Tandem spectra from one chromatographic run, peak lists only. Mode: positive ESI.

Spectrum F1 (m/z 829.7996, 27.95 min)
    523.5134 , 0.14
    569.8184 , 0.05
    570.7827 , 1.00
    571.5034 , 0.05
    572.5185 , 0.08
    573.4995 , 0.04
    574.5170 , 0.03
    812.7903 , 0.02

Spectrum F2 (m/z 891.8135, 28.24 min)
    268.2997 , 0.06
    338.3062 , 0.14
    341.3531 , 1.00
    605.5989 , 0.77

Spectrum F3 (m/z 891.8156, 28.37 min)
    341.3449 , 0.25
    577.5979 , 0.07
    578.5458 , 0.13
    591.5836 , 0.50
    592.5381 , 1.00
    603.5441 , 0.24
    604.5541 , 0.44
    605.5975 , 0.43
    618.5463 , 0.09
    874.7426 , 0.18

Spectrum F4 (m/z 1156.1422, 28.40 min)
    268.3004 , 0.08
    338.3060 , 0.21
    339.3091 , 0.02
    605.5991 , 1.00
    606.6022 , 0.22
    1156.1396 , 0.03

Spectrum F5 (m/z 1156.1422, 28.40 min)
    268.3244 , 0.04
    338.3721 , 0.11
    605.6917 , 1.00
    606.3546 , 0.61
    1138.2297 , 0.07

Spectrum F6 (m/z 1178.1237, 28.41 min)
    841.0552 , 0.79
    842.0054 , 0.30
    1160.3314 , 0.91
    1161.3339 , 1.00

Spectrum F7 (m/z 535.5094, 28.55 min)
    127.1673 , 0.45
    137.1305 , 0.38
    141.0835 , 0.37
    149.1837 , 0.30
    169.2192 , 0.41
    219.2663 , 0.27
    289.3288 , 0.24
    295.3571 , 0.83
    307.3752 , 1.00
    461.6854 , 0.24

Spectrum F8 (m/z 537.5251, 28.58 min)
    123.1116 , 0.13
    127.1585 , 0.15
    137.1465 , 0.12
    151.1894 , 0.13
    183.2010 , 0.15
    239.1650 , 0.21
    263.3231 , 0.38
    281.2626 , 1.00
    297.3457 , 0.39
    519.5939 , 0.15

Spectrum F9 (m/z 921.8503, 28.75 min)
    341.3499 , 0.34
    517.6178 , 0.28
    563.5637 , 1.00
    583.6378 , 0.23
    605.6888 , 0.20
    637.5884 , 0.28
    639.5314 , 0.63
    653.5552 , 0.23
    679.9154 , 0.22
    904.1536 , 0.21

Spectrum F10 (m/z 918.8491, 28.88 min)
    577.5254 , 0.17
    591.5417 , 0.35
    603.5600 , 0.14
    605.5781 , 0.60
    617.5726 , 0.59
    619.6127 , 0.83
    631.5914 , 0.16
    645.6024 , 0.28
    901.7830 , 0.35
    918.8427 , 1.00

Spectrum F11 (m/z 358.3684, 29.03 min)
    88.0707 , 0.10
    89.1039 , 0.09
    106.0989 , 0.04
    158.1862 , 0.08
    300.3420 , 0.02
    316.2603 , 0.07
    322.2122 , 0.04
    330.2053 , 0.06
    340.4191 , 1.00
    341.2570 , 0.30

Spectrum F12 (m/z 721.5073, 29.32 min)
    184.0601 , 1.00
    269.1509 , 0.34
    365.4100 , 0.45
    397.3404 , 0.43
    594.8532 , 0.35
    639.6137 , 0.42
    661.8411 , 0.45
    663.3903 , 0.63
    702.7095 , 0.72
    703.6858 , 0.70

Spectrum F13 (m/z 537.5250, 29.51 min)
    141.1218 , 0.18
    155.1906 , 0.28
    225.1781 , 0.27
    239.1876 , 0.17
    263.3293 , 0.30
    281.2159 , 1.00
    282.2947 , 0.15
    297.2510 , 0.40
    519.4222 , 0.17
    520.2205 , 0.12

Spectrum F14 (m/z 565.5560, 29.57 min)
    113.0903 , 0.17
    141.1402 , 0.40
    197.0506 , 0.15
    211.2511 , 0.23
    239.2141 , 0.29
    281.3122 , 0.84
    291.2690 , 0.56
    297.3388 , 0.65
    309.3415 , 1.00
    547.7130 , 0.29

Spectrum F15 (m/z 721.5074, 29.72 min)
    184.0255 , 0.52
    364.3511 , 0.39
    397.3045 , 1.00
    517.4730 , 0.31
    638.9515 , 0.31
    653.1901 , 0.33
    661.3873 , 0.52
    663.6393 , 0.80
    703.3492 , 0.45
    704.4636 , 0.58

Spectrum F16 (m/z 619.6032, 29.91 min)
    141.0778 , 0.53
    169.1887 , 0.54
    253.2196 , 0.48
    281.0854 , 0.81
    307.3804 , 0.71
    309.2876 , 1.00
    337.4040 , 0.48
    363.3188 , 0.59
    559.2610 , 0.55
    601.5204 , 0.61

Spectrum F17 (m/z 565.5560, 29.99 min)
    141.0894 , 0.20
    155.1706 , 0.29
    169.1440 , 0.27
    183.1633 , 0.26
    253.3102 , 0.37
    291.2518 , 0.35
    297.2794 , 0.38
    309.3564 , 1.00
    483.2502 , 0.13
    547.7125 , 0.16

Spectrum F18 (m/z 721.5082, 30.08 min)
    184.1172 , 1.00
    397.2695 , 0.78
    581.6060 , 0.62
    597.5007 , 0.33
    639.2439 , 0.56
    661.4233 , 0.83
    663.4800 , 0.57
    687.7968 , 0.31
    702.7640 , 0.29
    703.9427 , 0.66

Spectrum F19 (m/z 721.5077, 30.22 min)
    184.1625 , 0.38
    364.2635 , 0.24
    365.3354 , 0.24
    397.2284 , 0.48
    601.4770 , 0.24
    636.3795 , 0.31
    653.0184 , 0.23
    661.4112 , 0.60
    663.2815 , 1.00
    703.4800 , 0.48

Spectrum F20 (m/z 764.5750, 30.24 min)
    663.5577 , 0.23
    679.4032 , 0.22
    682.3391 , 0.21
    704.1101 , 0.25
    705.0093 , 0.24
    706.5291 , 0.33
    722.2153 , 0.23
    745.7856 , 0.25
    746.6548 , 1.00
    747.5652 , 0.21

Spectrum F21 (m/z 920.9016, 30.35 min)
    619.6314 , 0.48
    621.7529 , 0.47
    633.7546 , 0.48
    668.3463 , 0.57
    788.4789 , 0.53
    839.0299 , 0.50
    860.8637 , 0.51
    885.6648 , 0.54
    903.6877 , 1.00
    904.7866 , 0.44

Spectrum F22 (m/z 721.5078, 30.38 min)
    184.0843 , 0.99
    397.4871 , 0.52
    479.4932 , 0.32
    638.6822 , 0.29
    639.4203 , 0.90
    661.5284 , 1.00
    663.5628 , 0.90
    677.7889 , 0.45
    702.8109 , 0.48
    703.5306 , 0.35

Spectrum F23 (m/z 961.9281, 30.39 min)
    661.6196 , 0.08
    901.9808 , 0.03
    903.9105 , 0.03
    926.7323 , 0.56
    944.0425 , 0.16
    944.8723 , 1.00
    946.7596 , 0.02

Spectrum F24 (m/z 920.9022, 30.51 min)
    369.2536 , 0.72
    633.6665 , 0.62
    634.8983 , 0.72
    789.5742 , 0.86
    795.1210 , 0.61
    839.5142 , 0.65
    852.7319 , 0.87
    860.7776 , 0.66
    903.2759 , 0.95
    912.6024 , 1.00

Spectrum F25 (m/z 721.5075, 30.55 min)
    184.0856 , 0.55
    397.3729 , 0.58
    462.6821 , 0.39
    580.7537 , 0.35
    603.4050 , 0.36
    639.1957 , 0.76
    661.3652 , 0.86
    663.5707 , 1.00
    702.9318 , 0.42
    703.7286 , 0.90

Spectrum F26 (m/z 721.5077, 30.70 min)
    184.1693 , 0.88
    338.3279 , 0.37
    397.3972 , 0.42
    639.2943 , 0.76
    653.3026 , 0.62
    661.5200 , 0.86
    663.3933 , 1.00
    702.9926 , 0.74
    703.8461 , 0.36
    704.9470 , 0.37

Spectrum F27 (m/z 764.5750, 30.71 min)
    456.5152 , 0.16
    663.7297 , 0.24
    679.3244 , 0.16
    696.1492 , 0.18
    703.7556 , 0.24
    704.5999 , 0.23
    745.7460 , 0.31
    746.6447 , 1.00
    747.5627 , 0.39
    748.7121 , 0.17

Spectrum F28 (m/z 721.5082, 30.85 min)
    184.0188 , 0.67
    397.3074 , 0.65
    437.2499 , 0.28
    597.6832 , 0.38
    601.6049 , 0.32
    636.2359 , 0.80
    638.7585 , 0.43
    661.2823 , 0.52
    663.4013 , 1.00
    703.5743 , 0.84

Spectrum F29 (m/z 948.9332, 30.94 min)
    514.2650 , 0.26
    785.2603 , 0.22
    866.7692 , 0.33
    881.3000 , 0.34
    889.0292 , 0.38
    891.2178 , 0.30
    891.8431 , 0.22
    930.7354 , 0.39
    931.7241 , 1.00
    940.0639 , 0.24

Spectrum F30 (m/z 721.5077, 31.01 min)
    184.1245 , 1.00
    397.3280 , 0.74
    571.3104 , 0.37
    597.5565 , 0.30
    636.3499 , 0.31
    639.2021 , 0.62
    653.2023 , 0.48
    661.5281 , 0.82
    663.4182 , 0.92
    703.6042 , 0.67

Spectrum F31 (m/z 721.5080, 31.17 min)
    184.0898 , 0.55
    363.2190 , 0.42
    397.3063 , 0.65
    581.2772 , 0.31
    639.3137 , 0.76
    653.2874 , 0.73
    661.1003 , 0.61
    662.2031 , 1.00
    663.3792 , 0.72
    703.6789 , 0.75

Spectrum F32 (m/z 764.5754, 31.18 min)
    507.4005 , 0.15
    623.7725 , 0.21
    636.5853 , 0.15
    663.4921 , 0.26
    682.3073 , 0.23
    696.3792 , 0.42
    697.3154 , 0.15
    704.2986 , 0.29
    745.6336 , 0.21
    746.5644 , 1.00

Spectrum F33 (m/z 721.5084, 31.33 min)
    184.0242 , 0.91
    364.4293 , 0.32
    397.3818 , 0.42
    595.4140 , 0.23
    639.0180 , 1.00
    653.2368 , 0.65
    661.4820 , 0.58
    662.4847 , 0.23
    663.4887 , 0.97
    703.7778 , 0.54

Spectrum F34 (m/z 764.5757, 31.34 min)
    479.9629 , 0.17
    614.8607 , 0.11
    663.4555 , 0.15
    682.0724 , 0.25
    696.5476 , 0.17
    704.6259 , 0.36
    741.6689 , 0.14
    745.6493 , 0.50
    746.6317 , 1.00
    747.7194 , 0.14

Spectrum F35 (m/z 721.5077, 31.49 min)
    397.3676 , 0.52
    437.2259 , 0.41
    579.4670 , 0.47
    636.3887 , 0.63
    639.2607 , 1.00
    653.1473 , 0.42
    661.4426 , 0.55
    663.4780 , 0.47
    702.6562 , 0.39
    703.6505 , 0.81

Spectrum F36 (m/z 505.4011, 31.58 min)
    255.0725 , 0.52
    369.0726 , 0.36
    423.1443 , 0.58
    437.0619 , 0.54
    445.5103 , 0.46
    447.1826 , 1.00
    487.5180 , 0.76
    488.3410 , 0.50
    489.3816 , 0.37
    496.9733 , 0.34

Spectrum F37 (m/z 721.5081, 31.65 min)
    184.0010 , 0.29
    397.3197 , 0.31
    636.6411 , 0.28
    639.3037 , 0.64
    652.9679 , 0.39
    661.4623 , 0.27
    662.8351 , 0.72
    663.6337 , 1.00
    691.5028 , 0.25
    703.7372 , 0.48

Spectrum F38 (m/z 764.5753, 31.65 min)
    679.7043 , 0.16
    682.3521 , 0.29
    696.2591 , 0.26
    697.1401 , 0.11
    703.8022 , 0.34
    705.0096 , 0.24
    706.5859 , 0.11
    745.5374 , 0.16
    746.6147 , 1.00
    747.6381 , 0.26

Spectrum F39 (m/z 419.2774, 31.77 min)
    85.0997 , 0.09
    149.0335 , 0.23
    255.0175 , 0.66
    268.9919 , 1.00
    275.1022 , 0.10
    337.1830 , 0.24
    351.0862 , 0.09
    359.1767 , 0.13
    361.2129 , 0.14
    401.3848 , 0.14

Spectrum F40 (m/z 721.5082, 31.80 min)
    184.1151 , 0.67
    397.2926 , 0.46
    581.2932 , 0.45
    636.2382 , 0.53
    637.2799 , 0.43
    639.1978 , 0.64
    653.2446 , 1.00
    661.3006 , 0.77
    663.3701 , 0.62
    703.7721 , 0.50

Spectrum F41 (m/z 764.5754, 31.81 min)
    663.6376 , 0.27
    679.3560 , 0.48
    682.2503 , 0.44
    683.3657 , 0.20
    696.3092 , 0.29
    704.4198 , 0.37
    729.6496 , 0.23
    745.6836 , 0.74
    746.6013 , 1.00
    747.5430 , 0.26

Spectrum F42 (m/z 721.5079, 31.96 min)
    183.9167 , 0.64
    397.3730 , 0.48
    571.1649 , 0.71
    623.5982 , 0.55
    638.3669 , 0.67
    639.1804 , 1.00
    653.0309 , 0.52
    661.5341 , 0.91
    663.5109 , 0.74
    703.0539 , 0.79

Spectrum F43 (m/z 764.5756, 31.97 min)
    663.4409 , 0.24
    679.6520 , 0.19
    682.4692 , 0.50
    683.2720 , 0.14
    696.4897 , 0.16
    704.1174 , 0.43
    706.2936 , 0.21
    745.5801 , 0.22
    746.5994 , 1.00
    747.4821 , 0.20

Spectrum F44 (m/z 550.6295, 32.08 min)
    550.4783 , 0.01
    550.5228 , 0.01
    550.5625 , 0.01
    550.6292 , 1.00

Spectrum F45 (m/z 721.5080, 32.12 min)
    184.0720 , 0.35
    437.2882 , 0.36
    581.2068 , 0.31
    597.5881 , 0.41
    636.1802 , 0.31
    639.2626 , 0.79
    653.4123 , 0.46
    661.2814 , 0.56
    663.5023 , 1.00
    703.5446 , 0.45

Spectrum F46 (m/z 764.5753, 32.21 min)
    594.3007 , 0.15
    613.0992 , 0.15
    663.6003 , 0.18
    682.3146 , 0.31
    683.1008 , 0.27
    696.2737 , 0.21
    705.6837 , 0.22
    745.6783 , 0.42
    746.7443 , 1.00
    747.7181 , 0.14

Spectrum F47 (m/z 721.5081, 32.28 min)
    184.0140 , 0.40
    397.3301 , 0.23
    557.2028 , 0.22
    571.1852 , 0.25
    639.0132 , 0.29
    653.1137 , 0.26
    661.6004 , 1.00
    663.2711 , 0.47
    702.7330 , 0.26
    703.5950 , 0.38

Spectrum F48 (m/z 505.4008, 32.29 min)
    254.9727 , 0.19
    355.1057 , 0.22
    379.3149 , 0.18
    419.8310 , 0.16
    423.0685 , 0.48
    437.0735 , 0.31
    445.3153 , 0.65
    447.2083 , 0.52
    487.3842 , 1.00
    488.4686 , 0.35

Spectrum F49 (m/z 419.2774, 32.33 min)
    127.1081 , 0.12
    149.0632 , 0.14
    255.0368 , 0.53
    269.0052 , 1.00
    275.2194 , 0.17
    293.1335 , 0.10
    337.2770 , 0.27
    351.0760 , 0.14
    361.2695 , 0.10
    401.4329 , 0.10

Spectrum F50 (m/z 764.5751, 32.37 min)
    682.2719 , 0.34
    683.0323 , 0.20
    696.2019 , 0.31
    697.0572 , 0.27
    704.3969 , 0.43
    706.5257 , 0.35
    730.3172 , 0.12
    745.7482 , 0.25
    746.6944 , 1.00
    747.7855 , 0.15

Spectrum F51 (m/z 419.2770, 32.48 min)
    127.0845 , 0.12
    149.1482 , 0.10
    254.9697 , 0.81
    268.9948 , 1.00
    275.0945 , 0.17
    293.1974 , 0.16
    336.7124 , 0.26
    351.0901 , 0.08
    361.0150 , 0.24
    401.3439 , 0.29

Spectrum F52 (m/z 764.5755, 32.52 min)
    614.2893 , 0.14
    628.9388 , 0.10
    663.4876 , 0.16
    682.3950 , 0.30
    683.2775 , 0.15
    696.9869 , 0.12
    704.6561 , 0.28
    706.5313 , 0.20
    745.6591 , 0.44
    746.8947 , 1.00

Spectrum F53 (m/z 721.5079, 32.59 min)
    184.0695 , 0.41
    397.3411 , 0.21
    479.5626 , 0.21
    633.5988 , 0.18
    639.0872 , 1.00
    653.1553 , 0.23
    661.5381 , 0.67
    663.4514 , 0.19
    702.7623 , 0.24
    703.6230 , 0.45

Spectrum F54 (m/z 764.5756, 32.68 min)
    417.0599 , 0.11
    600.4640 , 0.11
    663.3907 , 0.29
    682.1966 , 0.18
    683.2005 , 0.16
    697.3006 , 0.11
    704.5589 , 0.26
    705.8824 , 0.22
    746.5736 , 1.00
    747.5327 , 0.18

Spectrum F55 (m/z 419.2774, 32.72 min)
    127.1689 , 0.13
    149.0643 , 0.13
    254.9619 , 0.55
    268.9572 , 1.00
    275.1804 , 0.09
    337.1068 , 0.16
    350.9533 , 0.08
    359.2384 , 0.11
    361.1833 , 0.12
    401.3390 , 0.12

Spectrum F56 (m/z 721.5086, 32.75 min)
    397.3547 , 0.37
    437.1656 , 0.28
    595.1344 , 0.26
    601.5281 , 0.26
    623.6901 , 0.27
    639.0689 , 1.00
    653.1925 , 0.56
    661.4311 , 0.69
    663.5696 , 0.57
    703.7265 , 0.27

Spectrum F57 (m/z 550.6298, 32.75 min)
    550.4675 , 0.01
    550.6299 , 1.00
    550.7573 , 0.01
    550.7803 , 0.01

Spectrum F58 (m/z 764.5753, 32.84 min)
    663.5494 , 0.12
    682.1414 , 0.20
    682.9937 , 0.14
    696.4551 , 0.20
    704.2620 , 0.18
    705.5831 , 0.13
    719.8290 , 0.10
    745.7870 , 0.32
    746.5509 , 1.00
    747.6299 , 0.16

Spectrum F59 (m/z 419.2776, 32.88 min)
    254.9162 , 0.65
    268.9383 , 1.00
    275.0862 , 0.20
    293.2210 , 0.11
    336.4021 , 0.08
    337.2510 , 0.33
    351.1039 , 0.12
    358.9498 , 0.09
    361.2387 , 0.13
    401.4159 , 0.17

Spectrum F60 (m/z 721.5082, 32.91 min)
    184.0731 , 0.49
    437.2894 , 0.46
    441.2513 , 0.22
    556.8968 , 0.22
    581.2283 , 0.28
    639.1722 , 1.00
    652.7382 , 0.28
    653.3674 , 0.41
    703.0121 , 0.22
    703.8937 , 0.35

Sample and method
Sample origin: Homo sapiens
MS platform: LTQ Orbitrap Velos
Study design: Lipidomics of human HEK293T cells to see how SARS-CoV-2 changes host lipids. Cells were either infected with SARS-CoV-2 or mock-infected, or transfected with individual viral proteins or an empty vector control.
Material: cells
Time: 48 h
Treatment: viral protein N plasmid
Strain: HEK293T
Data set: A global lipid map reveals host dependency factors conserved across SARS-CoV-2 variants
